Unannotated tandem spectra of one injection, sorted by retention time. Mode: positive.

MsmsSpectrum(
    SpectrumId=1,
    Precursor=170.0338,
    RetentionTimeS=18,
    productMz=[125.9863, 151.0451, 152.0242, 170.0331],
    rel=[2, 14, 27, 100]
)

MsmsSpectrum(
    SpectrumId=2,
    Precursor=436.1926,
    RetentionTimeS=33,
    productMz=[86.0942, 111.0875, 121.9926, 130.0492, 131.0577, 132.0734, 132.1012, 134.0474, 148.0602, 149.0632, 157.0594, 158.0445, 164.0356, 176.0619, 182.0469, 184.9639, 185.0604, 187.0119, 189.0799, 190.0698, 205.0290, 217.0863, 228.0420, 229.0605, 241.0804, 249.0539, 269.7802, 270.0869, 299.0500, 305.0990, 306.1041, 307.0773, 330.9851, 376.0009, 399.0110, 416.3676],
    rel=[5, 4, 3, 29, 3, 4, 30, 3, 100, 6, 3, 25, 4, 4, 3, 6, 3, 3, 3, 4, 4, 4, 3, 4, 4, 3, 3, 4, 3, 80, 8, 4, 4, 4, 4, 3]
)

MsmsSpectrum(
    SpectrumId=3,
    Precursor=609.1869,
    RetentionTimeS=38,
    productMz=[84.0457, 130.0501, 131.0452, 144.0099, 148.0603, 149.0615, 155.0811, 157.0599, 158.0466, 177.0326, 179.0473, 182.0431, 185.0388, 199.0710, 204.0865, 209.0094, 219.0319, 231.0433, 232.0435, 235.0191, 257.0816, 265.0355, 269.0745, 289.0708, 291.0681, 298.0526, 305.0968, 306.1022, 307.0825, 308.0874, 355.0710, 409.0808, 444.0327, 484.1230, 538.1287, 595.1525],
    rel=[6, 27, 5, 3, 100, 6, 3, 3, 9, 23, 3, 3, 11, 5, 3, 5, 3, 53, 6, 18, 3, 10, 4, 3, 3, 2, 68, 10, 4, 5, 27, 11, 3, 16, 11, 4]
)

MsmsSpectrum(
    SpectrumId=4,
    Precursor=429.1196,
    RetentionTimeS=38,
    productMz=[76.0389, 84.0435, 113.0344, 120.0109, 126.0550, 130.0492, 131.0497, 131.9937, 132.0512, 133.0483, 142.0521, 148.0588, 169.1074, 177.0339, 178.0236, 182.0415, 199.0707, 205.0697, 209.0054, 211.0227, 223.8069, 231.0423, 235.0237, 236.0334, 243.0444, 256.1004, 257.0816, 299.0237, 306.0725, 307.0857, 308.0854, 329.9691, 331.1596, 334.0459, 355.0735, 381.0799],
    rel=[4, 13, 8, 3, 4, 38, 4, 4, 3, 3, 3, 7, 3, 13, 4, 3, 4, 3, 5, 5, 3, 24, 8, 3, 9, 6, 4, 3, 4, 100, 18, 4, 3, 3, 12, 6]
)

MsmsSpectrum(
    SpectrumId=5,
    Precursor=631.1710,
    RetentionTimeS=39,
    productMz=[130.0522, 148.0601, 152.0472, 170.0412, 180.0263, 198.0364, 199.0694, 305.0995, 320.0294, 326.0666, 327.0237, 327.0797, 328.0325, 328.0826, 329.0796, 361.0585, 613.1752, 614.1530, 631.1665],
    rel=[4, 3, 3, 2, 4, 13, 3, 5, 4, 2, 3, 100, 2, 17, 3, 4, 3, 3, 3]
)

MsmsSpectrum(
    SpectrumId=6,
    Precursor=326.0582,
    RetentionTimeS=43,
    productMz=[84.0445, 130.0526, 139.0164, 142.0329, 170.9925, 176.9859, 182.0006, 198.0340, 199.0443, 206.1152, 211.0679, 219.0344, 228.0214, 233.7486, 239.0287, 243.0072, 253.0492, 256.0330, 257.0835, 261.0188, 268.1046, 273.1772, 275.0361, 281.0470, 285.0371, 285.8574, 289.0116, 291.0386, 295.0099, 298.0489, 301.0166, 306.0029, 317.0107, 317.0468, 322.0563, 326.0602],
    rel=[20, 10, 7, 6, 7, 8, 7, 17, 8, 11, 16, 11, 8, 7, 8, 16, 6, 7, 7, 11, 7, 6, 9, 8, 6, 8, 8, 7, 7, 15, 7, 8, 18, 8, 11, 100]
)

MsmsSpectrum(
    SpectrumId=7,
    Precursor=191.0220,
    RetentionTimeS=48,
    productMz=[84.9576, 86.9612, 98.9742, 100.9684, 100.9911, 103.0165, 114.9473, 127.8560, 130.0919, 131.0022, 132.9566, 133.0656, 133.9691, 136.0604, 138.9328, 144.9610, 146.0273, 146.9713, 146.9971, 148.9978, 149.0168, 149.9529, 153.0047, 157.1768, 158.0419, 158.9375, 159.0061, 159.0788, 162.9698, 164.9862, 167.0240, 170.0649, 180.9743, 188.9846, 191.0213],
    rel=[24, 14, 11, 9, 15, 7, 10, 6, 12, 15, 43, 9, 9, 42, 6, 13, 23, 10, 14, 9, 13, 10, 9, 5, 11, 13, 8, 14, 44, 8, 8, 100, 10, 10, 13]
)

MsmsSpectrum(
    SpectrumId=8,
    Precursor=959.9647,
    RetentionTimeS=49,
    productMz=[115.0550, 152.0576, 251.0389, 281.0443, 301.9891, 361.9453, 370.9800, 380.9624, 385.1315, 431.4796, 435.8216, 436.9452, 453.9471, 478.3203, 480.9039, 491.8466, 511.8717, 512.8900, 562.7455, 574.7874, 621.8347, 675.7515, 685.9370, 706.5126, 712.7518, 738.2686, 752.4377, 763.8365, 789.9578, 812.6091, 814.3854, 825.4108, 828.9218, 841.6292, 921.9980, 959.9643],
    rel=[11, 9, 9, 6, 6, 5, 6, 7, 10, 11, 5, 6, 6, 11, 8, 7, 6, 10, 6, 8, 6, 5, 7, 6, 9, 8, 10, 6, 7, 10, 8, 8, 5, 5, 14, 100]
)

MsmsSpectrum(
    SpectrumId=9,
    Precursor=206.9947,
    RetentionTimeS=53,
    productMz=[98.9710, 114.9460, 134.9970, 141.9634, 142.9528, 144.9570, 149.9712, 150.9706, 153.0957, 158.9802, 161.9707, 164.9519, 164.9682, 164.9880, 176.9803, 177.9874, 178.9792, 180.0226, 182.0297, 183.0300, 184.9715, 190.9677, 193.9694, 206.9964],
    rel=[20, 7, 10, 8, 11, 11, 8, 21, 15, 14, 12, 9, 10, 10, 9, 14, 9, 9, 8, 15, 14, 10, 5, 100]
)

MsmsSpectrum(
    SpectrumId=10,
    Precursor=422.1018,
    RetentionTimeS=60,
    productMz=[128.9680, 137.0465, 138.0524, 144.0117, 144.0480, 165.0255, 170.0311, 171.1377, 172.0349, 174.0322, 193.0051, 211.0139, 217.0300, 222.0433, 224.0402, 226.9830, 250.9852, 251.3171, 252.9306, 253.7411, 268.9901, 290.0606, 291.0559, 305.9660, 307.9644, 308.9523, 311.0298, 323.0016, 329.0454, 330.0445, 331.1326, 352.0359, 356.0803, 357.0760, 383.0243, 422.1010],
    rel=[5, 65, 6, 5, 4, 6, 6, 5, 8, 5, 18, 24, 8, 5, 100, 4, 19, 4, 8, 5, 15, 85, 5, 4, 9, 5, 37, 4, 81, 7, 4, 5, 57, 6, 8, 6]
)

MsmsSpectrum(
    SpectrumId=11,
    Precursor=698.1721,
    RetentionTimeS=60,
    productMz=[119.0373, 137.0458, 138.0496, 197.0681, 208.9753, 209.9815, 218.0357, 232.0255, 262.9919, 269.0916, 270.0882, 291.0615, 292.9951, 297.0478, 298.0435, 311.0329, 323.0110, 325.0203, 327.0016, 328.0118, 329.0281, 340.9996, 345.0161, 346.0229, 395.0253, 396.0426, 428.0644, 430.0916, 459.0484, 463.0518, 478.0777, 564.1294, 564.6348, 566.6535, 591.0864, 592.0949],
    rel=[5, 100, 7, 3, 8, 5, 3, 8, 5, 29, 3, 4, 6, 3, 4, 3, 6, 3, 48, 5, 3, 3, 25, 6, 3, 3, 3, 23, 12, 3, 3, 14, 7, 4, 9, 4]
)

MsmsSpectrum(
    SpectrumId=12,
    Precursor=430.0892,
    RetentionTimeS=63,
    productMz=[115.0302, 119.0386, 136.0762, 137.0458, 138.0491, 192.9833, 207.9801, 208.0119, 208.9737, 218.9708, 232.0274, 233.0216, 244.0373, 253.0227, 254.0264, 262.9936, 269.0414, 269.0917, 277.9826, 298.0464, 299.9955, 319.0624, 323.0033, 325.0049, 326.0351, 327.0063, 328.0039, 329.0073, 329.0333, 343.0227, 345.0133, 346.0173, 358.2542, 364.0799, 380.9129, 430.0919],
    rel=[4, 4, 3, 100, 7, 8, 3, 5, 41, 4, 31, 4, 4, 6, 6, 10, 5, 3, 4, 18, 4, 3, 7, 4, 5, 77, 17, 5, 5, 4, 49, 12, 4, 4, 4, 4]
)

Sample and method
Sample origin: Mus musculus
Acquired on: Bruker impact HD (Q-TOF)
Study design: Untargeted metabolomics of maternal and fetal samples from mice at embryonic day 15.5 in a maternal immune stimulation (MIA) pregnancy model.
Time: embryonic day 15.5
Dataset: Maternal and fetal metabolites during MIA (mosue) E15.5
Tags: pregnancy, microbiome, fetomaternal, E15.5
